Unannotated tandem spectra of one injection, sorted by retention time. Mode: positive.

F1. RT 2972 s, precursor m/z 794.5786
- s (>50%): 184.071
- m (10-50%): 146.984 725.551 666.474 756.554 542.497 792.596 667.461 573.464 185.080 543.483
- w (<10%): 783.577 791.511 512.455 291.208 726.575 601.516 782.569 181.031 602.513 246.226 187.094 649.489 757.556 792.559 186.076 587.540 649.526

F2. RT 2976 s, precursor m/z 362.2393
- s (>50%): 362.241
- m (10-50%): 256.269
- w (<10%): 226.959 300.885

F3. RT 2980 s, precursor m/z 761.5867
- s (>50%): 184.074
- m (10-50%): 761.587 757.550
- w (<10%): 758.553 185.076 759.553 146.980 164.010 553.501 699.488 756.524 574.475 621.499 166.064 552.505 542.495 147.990 186.086

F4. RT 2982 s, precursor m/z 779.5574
- s (>50%): 146.982 599.497
- m (10-50%): 184.073 723.498 724.483 577.517 597.492 600.504 776.542 779.550 721.475 385.267 185.077 598.484 777.566 595.459 573.491 392.280 722.463
- w (<10%): 575.502 579.522 601.511 634.500 775.585 775.536 504.345 542.491 756.556

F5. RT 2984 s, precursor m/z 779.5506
- s (>50%): 146.980 599.505 723.494 184.073
- m (10-50%): 724.490 721.469 597.483 600.506 577.515 756.548 575.508 578.529 779.547 595.469 776.559 598.490 441.243 725.529 576.496 526.307
- w (<10%): 418.313 719.465 604.154 635.517 504.357 420.328 94.077 726.581

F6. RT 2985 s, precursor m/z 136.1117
- s (>50%): 136.112 121.088
- w (<10%): 134.099 120.080 122.090 106.061 100.059 84.952 109.091 63.985 85.998 123.081 107.075

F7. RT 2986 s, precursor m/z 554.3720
- s (>50%): 554.370 311.294
- m (10-50%): 270.276 312.299 298.310
- w (<10%): 551.633 550.624 288.296 552.547 311.898 283.267 552.639 552.360 372.338 271.279 299.313

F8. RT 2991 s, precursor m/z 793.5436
- s (>50%): 184.073
- m (10-50%): 146.985 725.541 542.492 790.546 756.559 185.076 605.560 791.538 756.517 782.556 655.561 667.490 164.012
- w (<10%): 789.636 726.543 666.479 783.580 697.433 780.563 551.539 727.584 131.981 532.700 776.680 757.553 753.320 755.332

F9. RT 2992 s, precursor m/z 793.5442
- s (>50%): 184.074
- m (10-50%): 725.565 793.538 666.488 146.981 726.566 790.517 791.550 542.496 782.552 185.082 164.013 756.553 667.478
- w (<10%): 577.507 651.536 606.546 227.136 649.533 789.632 125.003 543.491 727.554 758.552 781.565 591.545 599.485 544.485

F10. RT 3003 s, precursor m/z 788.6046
- s (>50%): 184.074
- m (10-50%): 788.611 784.570 786.612 725.553 785.596 649.520 146.982 786.580 164.012 757.536 785.551 756.525
- w (<10%): 185.074 120.958 605.562 628.543 542.482 490.841 603.504 651.528 666.486 574.498 748.512 606.547 185.988 783.565 599.477

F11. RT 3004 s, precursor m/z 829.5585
- s (>50%): 649.513 146.982 829.549 650.518 773.513 774.513
- m (10-50%): 184.073 775.509 648.516 645.478 647.495 771.492 646.498 629.563 699.488 758.551 289.172 825.526 623.453 164.144 769.472 651.509 826.590 469.257 767.459 574.501 341.300 185.078

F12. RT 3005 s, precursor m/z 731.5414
- s (>50%): 184.073
- w (<10%): 185.078 124.997 731.545 731.535 186.078 542.475

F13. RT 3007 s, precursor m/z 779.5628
- s (>50%): 599.498 146.980 723.488 184.072 577.513
- m (10-50%): 721.479 597.483 600.507 575.494 724.491 725.555 756.560 578.515 573.472 777.554 239.240 758.538 722.469 757.512 598.475 732.531 776.548 757.564 392.291 385.259 576.486 474.961 649.519

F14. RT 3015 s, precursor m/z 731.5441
- s (>50%): 184.074
- w (<10%): 185.077 125.000 728.562 729.577

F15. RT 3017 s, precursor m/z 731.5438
- s (>50%): 184.074
- w (<10%): 731.548 185.078 125.001 586.531

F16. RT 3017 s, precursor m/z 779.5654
- s (>50%): 146.983 599.494
- m (10-50%): 723.493 184.072 600.496 577.521 721.483 625.507 724.502 725.576 597.483 578.511 775.541 576.515 756.570 666.484 598.481 147.981 725.540 185.077 722.467 239.229 575.504 467.252 601.508 726.582 468.252 577.337

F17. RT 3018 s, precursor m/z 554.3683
- s (>50%): 554.374
- m (10-50%): 311.296
- w (<10%): 499.315 552.355 270.273 513.292 338.248 339.687 288.280 312.296 283.264 552.676 552.316 271.277

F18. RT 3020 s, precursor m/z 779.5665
- s (>50%): 597.478 599.496 146.982 723.499 184.071 577.513 598.474 724.510
- m (10-50%): 724.503 600.495 779.577 598.483 721.459 147.985 575.501 418.312 725.551 596.460 361.275 756.493 666.511 722.475 137.137 578.524 478.322 757.528 775.622 756.536

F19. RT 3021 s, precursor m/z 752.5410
- s (>50%): 146.981
- m (10-50%): 573.487 551.507 361.269 697.467 392.289 569.448 184.074 552.500 574.500 726.547 571.560 725.560 709.379 185.071 611.554 547.478 239.234 441.242 570.488 611.521 109.104 269.212 363.311 313.269 442.231 385.269 393.304

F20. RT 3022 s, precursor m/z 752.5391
- s (>50%): 146.981 752.534 551.502
- m (10-50%): 573.486 392.287 184.072 361.277 697.481 239.238 386.272 725.559 307.290 749.526 552.506 711.365 362.264 441.227 547.462 709.367 385.273 698.467 726.531 750.536 171.123 570.525
- w (<10%): 703.598 748.562 365.262

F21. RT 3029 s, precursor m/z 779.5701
- s (>50%): 146.982 599.503 597.487 723.496
- m (10-50%): 724.506 600.510 721.480 598.489 776.546 577.520 776.562 722.487 575.508 184.074 601.512 389.307 361.272 775.542 578.517 441.262 151.141 466.239 532.692 777.562 576.502 666.444 573.487 349.174

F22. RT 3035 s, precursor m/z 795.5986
- s (>50%): 184.074
- m (10-50%): 791.508 185.078 793.584 146.981 792.563 136.114 725.546 791.546 793.475
- w (<10%): 649.524 310.311 655.554 186.091 489.236 757.545 756.550 500.287 754.380 782.545 650.524 445.316 697.483 726.544

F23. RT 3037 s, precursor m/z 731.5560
- s (>50%): 184.074
- w (<10%): 185.079 125.000 378.339 349.233 729.992 166.058 729.494 727.547 687.434

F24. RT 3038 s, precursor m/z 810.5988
- s (>50%): 184.074
- m (10-50%): 810.594 150.128 146.981 808.579
- w (<10%): 185.075 626.515 625.510 186.079 627.522 807.568 631.508 749.490 349.215 757.520 264.266 605.558 806.578 755.500 629.528 124.996 757.604 207.994 624.510 628.545 148.987 603.523 649.525

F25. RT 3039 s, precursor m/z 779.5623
- s (>50%): 146.983 597.489 599.503
- m (10-50%): 723.498 184.076 600.494 721.482 598.473 577.526 722.480 724.497 725.541 775.551 757.540 577.178 756.555 776.537 757.858 576.512 719.442 777.542 478.353 777.670
- w (<10%): 465.247 266.272 516.328 578.524 595.464

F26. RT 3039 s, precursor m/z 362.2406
- s (>50%): 362.239
- m (10-50%): 226.955
- w (<10%): 158.960 360.323

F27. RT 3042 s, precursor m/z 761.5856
- s (>50%): 184.073
- m (10-50%): 758.574 761.584 759.579 185.075 125.002
- w (<10%): 757.555 699.484 575.505 698.477 146.982 621.494 623.482 496.331 186.078 599.538 164.008 553.492 553.527 622.584 542.476 552.521 734.568 756.549 415.233 758.868 415.199 120.974

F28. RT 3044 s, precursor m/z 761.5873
- s (>50%): 184.074
- m (10-50%): 758.572 759.576 761.587 757.547
- w (<10%): 185.076 552.506 146.980 621.481 124.998 463.222 186.078 699.492 756.566 599.499 698.446 551.502 603.526 110.889 504.387 625.517 123.083 573.477 502.324 623.520

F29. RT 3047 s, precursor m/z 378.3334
- s (>50%): 378.334
- m (10-50%): 376.320 376.235
- w (<10%): 375.226

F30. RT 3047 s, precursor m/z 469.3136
- s (>50%): 469.317
- w (<10%): 467.216

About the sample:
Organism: Homo sapiens
Acquired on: maXis
Study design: Metabolomics of human cystic fibrosis lung tissue samples analysed by mass spectrometry.
This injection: method: maXis instrument; clinical group: cystic fibrosis; material: lung tissue
Dataset: CysticFibrosis LungTissue
